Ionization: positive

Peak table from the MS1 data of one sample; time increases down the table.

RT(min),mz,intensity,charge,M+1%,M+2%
2.32,356.025,3.0e1,-,-,-
2.32,141.056,1.5e1,-,-,-
2.34,388.219,2.2e1,-,-,-
2.36,243.050,1.7e1,-,-,-
2.36,275.111,1.5e1,-,-,-
2.38,374.105,2.4e1,-,-,-
2.38,158.003,1.2e1,-,-,-
2.40,215.141,1.7e1,-,-,-
2.40,314.175,1.1e1,-,-,-
2.42,111.020,2.0e1,-,-,-
2.44,535.136,1.8e1,-,-,-
2.44,328.200,1.8e1,-,-,-
2.44,376.176,1.3e1,-,-,-
2.44,322.085,1.1e1,-,-,-
2.46,169.050,3.1e1,-,-,-
2.48,215.141,1.8e1,-,-,-
2.49,186.959,3.5e1,-,-,-
2.50,117.937,1.8e1,-,-,-
2.51,338.102,1.8e1,-,-,-
2.51,380.144,1.4e1,-,-,-
2.53,219.967,4.4e1,-,-,-
2.53,189.956,2.9e1,-,-,-
2.53,452.170,2.2e1,-,-,-
2.53,243.988,1.9e1,-,-,-
2.55,180.090,1.4e1,-,-,-
2.55,215.143,1.1e1,-,-,-
2.57,103.054,3.5e1,-,-,-
2.57,339.102,1.3e1,-,-,-
2.58,107.048,1.4e1,-,-,-
2.60,379.159,4.7e1,-,-,-
2.61,434.161,3.1e1,-,-,-
2.61,179.072,2.7e1,-,-,-
2.61,111.021,2.5e1,-,-,-
2.64,206.043,1.2e1,-,-,-
2.66,186.960,2.7e1,-,-,-
2.66,169.049,2.0e1,-,-,-
2.67,155.036,2.6e1,-,-,-
2.67,169.977,1.2e1,-,-,-
2.68,195.125,1.5e1,-,-,-
2.68,115.968,1.4e1,-,-,-
2.69,114.974,1.2e1,-,-,-
2.69,158.005,1.2e1,-,-,-
2.71,112.959,1.6e1,-,-,-
2.71,221.125,3.6e1,-,-,-
2.72,422.170,3.2e1,-,-,-
2.73,422.157,3.8e1,-,-,-
2.73,112.017,1.2e1,-,-,-
2.74,173.132,2.2e1,-,-,-
2.75,201.126,1.5e1,-,-,-
2.76,158.000,1.3e1,-,-,-
2.77,516.236,2.0e1,-,-,-
2.78,111.018,2.8e1,-,-,-
2.78,145.932,1.8e1,-,-,-
2.78,154.993,1.1e1,-,-,-
2.79,274.176,2.0e1,-,-,-
2.79,171.032,1.7e1,-,-,-
2.80,159.031,4.9e1,-,-,-
2.80,330.999,4.7e1,-,-,-
2.80,242.153,2.4e1,-,-,-
2.80,243.138,1.9e1,-,-,-
2.80,231.972,1.7e1,-,-,-
2.81,260.164,3.4e1,-,-,-
2.82,115.967,1.2e1,-,-,-
2.86,112.960,1.3e1,-,-,-
2.87,159.031,3.8e1,-,-,-
2.87,233.150,5.3e1,-,-,-
2.87,220.057,1.6e1,-,-,-
2.88,189.124,2.4e1,-,-,-
2.88,114.973,1.4e1,-,-,-
2.91,111.020,2.8e1,-,-,-
2.93,363.166,3.5e1,-,-,-
2.93,328.198,1.3e1,-,-,-
2.96,243.136,4.6e1,-,-,-
2.97,359.236,1.1e1,-,-,-
2.98,141.959,4.4e1,-,-,-
2.98,186.961,2.9e1,-,-,-
2.99,115.967,1.6e1,-,-,-
3.02,112.959,1.4e1,-,-,-
3.02,114.970,1.1e1,-,-,-
3.04,261.137,1.5e1,-,-,-
3.05,450.157,1.6e1,-,-,-
3.07,502.136,3.7e1,-,-,-
3.09,114.972,1.4e1,-,-,-
3.10,111.982,1.5e1,-,-,-
3.11,116.076,1.2e1,-,-,-
3.12,186.959,3.1e1,-,-,-
3.12,375.135,1.6e1,-,-,-
3.13,229.153,4.9e1,-,-,-
3.17,112.959,1.2e1,-,-,-
3.20,111.019,3.3e1,-,-,-
3.20,169.979,1.6e1,-,-,-
3.22,141.961,4.6e1,-,-,-
3.22,229.161,2.3e1,-,-,-
3.22,130.066,1.9e1,-,-,-
3.22,159.091,1.4e1,-,-,-
3.23,146.062,3.4e1,-,-,-
3.24,406.141,3.4e1,-,-,-
3.25,483.045,4.8e1,-,-,-
3.25,309.174,1.1e1,-,-,-
3.26,267.138,2.7e1,-,-,-
